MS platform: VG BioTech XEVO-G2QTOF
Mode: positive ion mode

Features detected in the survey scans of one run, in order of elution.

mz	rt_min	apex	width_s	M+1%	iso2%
403.107	12.40	1.6e2	3	-	-
367.190	12.41	3.9e2	5	-	-
207.160	12.41	3.6e2	10	-	-
235.179	12.41	2.1e2	12	-	-
347.190	12.41	1.7e2	3	-	-
139.914	12.41	1.6e2	4	-	-
142.100	12.41	1.6e2	10	-	-
114.090	12.41	1.3e2	10	-	-
191.961	12.42	1.9e2	3	-	-
565.143	12.42	1.6e2	5	-	-
153.134	12.43	3.8e2	9	-	-
279.095	12.43	1.9e2	6	-	-
429.237	12.43	1.5e2	8	-	-
136.019	12.43	1.2e2	7	-	-
233.083	12.46	2.7e2	8	-	-
231.093	12.46	2.4e2	6	-	-
102.072	12.46	1.7e2	5	-	-
275.990	12.46	1.6e2	7	-	-
415.186	12.46	1.4e2	5	-	-
765.513	12.47	1.2e2	4	-	-
560.102	12.48	2.0e2	4	-	-
273.171	12.48	1.6e2	6	-	-
234.966	12.49	3.8e2	6	-	-
367.196	12.49	2.4e2	3	-	-
538.176	12.49	2.1e2	6	-	-
569.362	12.50	2.4e2	2	-	-
538.160	12.50	2.4e2	4	-	-
148.934	12.50	1.5e2	4	-	-
273.110	12.50	1.3e2	5	-	-
321.124	12.50	1.2e2	5	-	-
235.183	12.51	1.8e2	8	-	-
86.079	12.51	1.7e2	12	-	-
187.126	12.51	1.4e2	4	-	-
385.209	12.51	1.4e2	9	-	-
611.321	12.51	1.3e2	9	-	-
351.189	12.52	2.7e2	7	-	-
399.193	12.52	2.1e2	8	-	-
353.208	12.53	3.2e2	3	-	-
129.064	12.53	1.8e2	11	-	-
273.164	12.54	2.4e2	3	-	-
86.074	12.54	1.8e2	5	-	-
337.219	12.54	1.3e2	4	-	-
321.152	12.54	1.2e2	3	-	-
441.260	12.54	1.6e2	4	-	-
429.246	12.54	1.5e2	4	-	-
385.191	12.54	1.4e2	4	-	-
369.204	12.55	1.9e2	4	-	-
351.207	12.55	1.8e2	3	-	-
235.133	12.55	1.7e2	5	-	-
337.213	12.56	2.6e2	5	-	-
103.953	12.56	1.7e2	6	-	-
336.201	12.56	1.2e2	7	-	-
517.299	12.57	2.1e2	6	-	-
526.224	12.57	1.6e2	5	-	-
59.061	12.57	1.4e2	5	-	-
284.337	12.57	1.2e2	5	-	-
525.235	12.60	3.0e2	7	-	-
182.192	12.60	3.0e2	8	-	-
275.121	12.60	2.6e2	10	-	-
202.183	12.60	2.1e2	8	-	-
110.019	12.60	2.0e2	9	-	-
191.963	12.60	1.3e2	9	-	-
182.187	12.61	3.4e2	11	-	-
240.161	12.61	2.9e2	7	-	-
559.106	12.61	2.3e2	4	-	-
565.152	12.61	2.0e2	6	-	-
277.102	12.62	1.9e2	6	-	-
207.153	12.62	1.7e2	6	-	-
721.484	12.62	1.5e2	4	-	-
116.108	12.62	1.3e2	5	-	-
103.131	12.63	1.7e2	10	-	-
705.133	12.63	1.6e2	8	-	-
187.128	12.63	1.5e2	6	-	-
281.253	12.63	1.4e2	5	-	-
136.019	12.63	1.4e2	5	-	-
335.202	12.64	3.7e2	7	-	-
365.174	12.64	3.0e2	10	-	-
184.983	12.64	1.6e2	4	-	-
255.163	12.64	1.4e2	3	-	-
527.224	12.65	1.4e2	3	-	-
111.091	12.66	2.0e2	16	-	-
525.229	12.66	3.5e2	5	-	-
415.182	12.66	1.5e2	6	-	-
124.092	12.66	1.4e2	5	-	-
141.138	12.66	1.3e2	5	-	-
383.179	12.66	1.3e2	3	-	-
184.136	12.66	1.2e2	3	-	-
351.186	12.67	2.1e2	4	-	-
129.065	12.67	1.6e2	7	-	-
353.217	12.67	1.6e2	3	-	-
251.187	12.67	1.6e2	7	-	-
142.096	12.67	1.3e2	24	-	-
353.202	12.68	2.2e2	3	-	-
391.285	12.68	1.4e2	5	-	-
187.124	12.69	2.4e2	6	-	-
273.108	12.69	1.2e2	8	-	-
189.054	12.69	1.2e2	6	-	-
207.162	12.70	3.0e2	12	-	-
246.117	12.70	2.3e2	6	-	-
336.202	12.70	1.5e2	5	-	-
240.157	12.71	2.2e2	5	-	-
151.098	12.71	1.6e2	11	-	-
351.195	12.71	3.8e2	6	-	-
349.176	12.71	3.7e2	7	-	-
139.912	12.71	1.4e2	4	-	-
429.000	12.71	1.2e2	6	-	-
86.079	12.74	2.1e2	5	-	-
158.117	12.74	1.9e2	4	-	-
273.168	12.74	1.6e2	5	-	-
233.079	12.75	2.5e2	7	-	-
353.207	12.75	2.5e2	4	-	-
143.125	12.76	1.9e2	4	-	-
382.927	12.78	3.3e2	3	-	-
236.954	12.80	2.2e2	5	-	-
134.043	12.80	2.2e2	4	-	-
132.036	12.80	1.9e2	4	-	-
100.510	12.81	3.2e2	6	-	-
137.965	12.81	2.9e2	7	-	-
291.978	12.81	1.3e2	5	-	-
224.990	12.83	3.9e2	4	-	-
113.516	12.83	1.8e2	8	-	-
108.025	12.84	1.4e2	5	-	-
147.934	12.84	1.4e2	3	-	-
308.090	12.84	1.2e2	5	-	-
169.087	12.85	2.0e2	5	-	-
117.961	12.85	1.9e2	3	-	-
170.964	12.85	1.3e2	5	-	-
196.995	12.88	2.6e2	7	-	-
252.462	12.88	1.2e2	5	-	-
125.964	12.88	2.7e2	4	-	-
179.995	12.88	2.6e2	4	-	-
127.973	12.88	2.5e2	4	-	-
150.987	12.88	1.6e2	4	-	-
124.955	12.88	1.4e2	7	-	-
108.964	12.88	1.4e2	5	-	-
140.949	12.89	2.4e2	5	-	-
200.975	12.89	1.7e2	7	-	-
171.961	12.89	1.5e2	2	-	-
130.963	12.89	2.3e2	1	-	-
131.930	12.89	1.5e2	1	-	-
108.960	12.89	1.5e2	6	-	-
113.963	12.90	2.4e2	2	-	-
183.963	12.90	2.0e2	2	-	-
137.986	12.90	1.5e2	5	-	-
257.920	12.91	2.4e2	2	-	-
249.912	12.91	2.4e2	1	-	-
154.961	12.91	1.8e2	3	-	-
140.953	12.91	3.3e2	2	-	-
253.908	12.91	2.4e2	4	-	-
258.911	12.91	3.5e2	2	-	-
285.918	12.91	1.9e2	6	-	-
203.969	12.91	1.7e2	1	-	-
257.922	12.92	3.0e2	1	-	-
229.934	12.92	2.6e2	2	-	-
356.839	12.92	2.4e2	2	-	-
354.836	12.92	2.0e2	3	-	-
171.993	12.92	1.8e2	7	-	-
114.017	12.92	1.4e2	2	-	-
188.953	12.92	1.4e2	3	-	-
98.984	12.92	1.3e2	7	-	-
249.917	12.93	3.4e2	1	-	-
258.888	12.93	3.1e2	2	-	-
149.932	12.93	2.3e2	4	-	-
102.014	12.93	2.3e2	1	-	-
161.981	12.93	1.9e2	2	-	-
213.887	12.93	1.7e2	4	-	-
183.961	12.93	1.7e2	1	-	-
242.976	12.93	1.3e2	2	-	-
140.949	12.93	3.7e2	1	-	-
188.957	12.93	3.1e2	2	-	-
341.808	12.93	2.6e2	3	-	-
355.832	12.93	1.5e2	3	-	-
115.962	12.93	2.1e2	2	-	-
149.929	12.93	1.9e2	5	-	-
183.967	12.94	1.3e2	18	-	-
283.909	12.94	3.2e2	6	-	-
102.011	12.94	2.9e2	6	-	-
146.980	12.94	2.4e2	3	-	-
153.011	12.94	1.7e2	9	-	-
156.987	12.95	1.6e2	7	-	-
131.536	12.95	1.6e2	5	-	-
234.957	12.95	1.5e2	1	-	-
280.914	12.95	1.3e2	4	-	-
140.957	12.96	1.6e2	6	-	-
112.518	12.96	2.4e2	8	-	-
91.505	12.96	2.0e2	10	-	-
115.966	12.98	1.4e2	16	-	-
125.962	12.99	3.1e2	6	-	-
140.995	12.99	2.1e2	8	-	-
180.988	12.99	2.0e2	16	-	-
109.024	13.00	3.6e2	8	-	-
98.511	13.00	3.4e2	10	-	-
137.986	13.00	1.8e2	7	-	-
91.500	13.00	1.8e2	10	-	-
158.987	13.00	1.6e2	6	-	-
137.964	13.00	1.5e2	7	-	-
213.891	13.00	1.4e2	6	-	-
127.967	13.00	1.3e2	8	-	-
170.968	13.03	1.6e2	11	-	-
138.479	13.03	1.6e2	5	-	-
